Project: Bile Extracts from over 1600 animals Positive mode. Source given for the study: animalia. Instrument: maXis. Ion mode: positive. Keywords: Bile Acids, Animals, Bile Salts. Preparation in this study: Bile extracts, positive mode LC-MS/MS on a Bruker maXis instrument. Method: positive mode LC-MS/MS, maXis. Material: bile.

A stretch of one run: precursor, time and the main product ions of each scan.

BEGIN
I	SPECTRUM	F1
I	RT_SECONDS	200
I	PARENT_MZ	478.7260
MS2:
110.074 = 37
120.082 = 58
129.101 = 25
166.064 = 47
166.087 = 62
234.124 = 34
251.151 = 100
263.141 = 23
352.156 = 36
465.243 = 50
END

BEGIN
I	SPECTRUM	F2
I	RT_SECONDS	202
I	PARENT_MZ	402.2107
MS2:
132.102 = 100
143.117 = 70
159.077 = 33
189.124 = 65
201.124 = 55
215.138 = 23
216.101 = 26
229.117 = 39
231.061 = 50
344.145 = 75
END

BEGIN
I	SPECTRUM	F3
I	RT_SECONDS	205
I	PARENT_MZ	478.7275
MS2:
110.073 = 39
120.082 = 100
156.077 = 34
166.065 = 62
166.088 = 34
213.092 = 28
234.118 = 29
251.152 = 70
352.155 = 28
465.247 = 56
END

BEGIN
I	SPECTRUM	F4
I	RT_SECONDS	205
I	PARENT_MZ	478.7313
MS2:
110.073 = 44
120.083 = 100
129.106 = 39
166.063 = 44
213.087 = 30
223.154 = 28
251.150 = 81
350.219 = 36
352.161 = 55
465.246 = 52
END

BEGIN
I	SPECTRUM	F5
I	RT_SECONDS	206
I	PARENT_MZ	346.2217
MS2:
120.080 = 12
129.106 = 10
136.081 = 12
139.114 = 27
185.167 = 41
201.068 = 10
241.144 = 100
242.146 = 19
327.077 = 20
346.220 = 76
END

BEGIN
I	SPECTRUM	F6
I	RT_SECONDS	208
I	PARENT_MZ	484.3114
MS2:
110.073 = 15
114.069 = 12
129.104 = 15
136.077 = 8
143.081 = 7
156.080 = 8
199.186 = 8
227.176 = 8
229.155 = 100
230.154 = 8
END

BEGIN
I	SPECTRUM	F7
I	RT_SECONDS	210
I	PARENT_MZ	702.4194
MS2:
147.078 = 14
185.166 = 15
213.160 = 49
214.162 = 6
219.149 = 4
227.102 = 4
244.129 = 100
245.132 = 15
312.228 = 20
391.197 = 15
END

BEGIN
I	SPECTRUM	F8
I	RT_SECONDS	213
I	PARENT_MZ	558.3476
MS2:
114.066 = 43
157.134 = 25
173.091 = 30
197.131 = 26
199.182 = 100
201.087 = 40
201.123 = 26
227.177 = 82
229.121 = 29
243.131 = 35
END

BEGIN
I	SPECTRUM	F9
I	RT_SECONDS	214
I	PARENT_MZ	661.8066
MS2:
120.083 = 25
136.077 = 63
156.077 = 58
255.144 = 35
283.144 = 100
284.127 = 57
311.138 = 36
481.239 = 45
506.738 = 37
507.242 = 31
END

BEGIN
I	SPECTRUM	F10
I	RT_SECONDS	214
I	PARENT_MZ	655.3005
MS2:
136.077 = 55
156.077 = 46
211.146 = 27
245.115 = 35
270.111 = 30
283.143 = 100
284.147 = 25
429.269 = 38
481.242 = 48
499.728 = 28
END

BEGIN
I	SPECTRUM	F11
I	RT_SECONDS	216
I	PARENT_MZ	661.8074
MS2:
120.083 = 28
136.076 = 42
155.082 = 30
156.078 = 74
255.146 = 29
283.143 = 100
284.123 = 46
481.236 = 42
506.742 = 34
507.245 = 18
END

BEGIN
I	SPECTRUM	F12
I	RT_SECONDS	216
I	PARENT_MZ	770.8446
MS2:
138.055 = 30
156.079 = 15
202.053 = 33
219.081 = 100
283.145 = 11
382.143 = 85
383.147 = 19
481.239 = 39
501.216 = 22
529.214 = 21
END
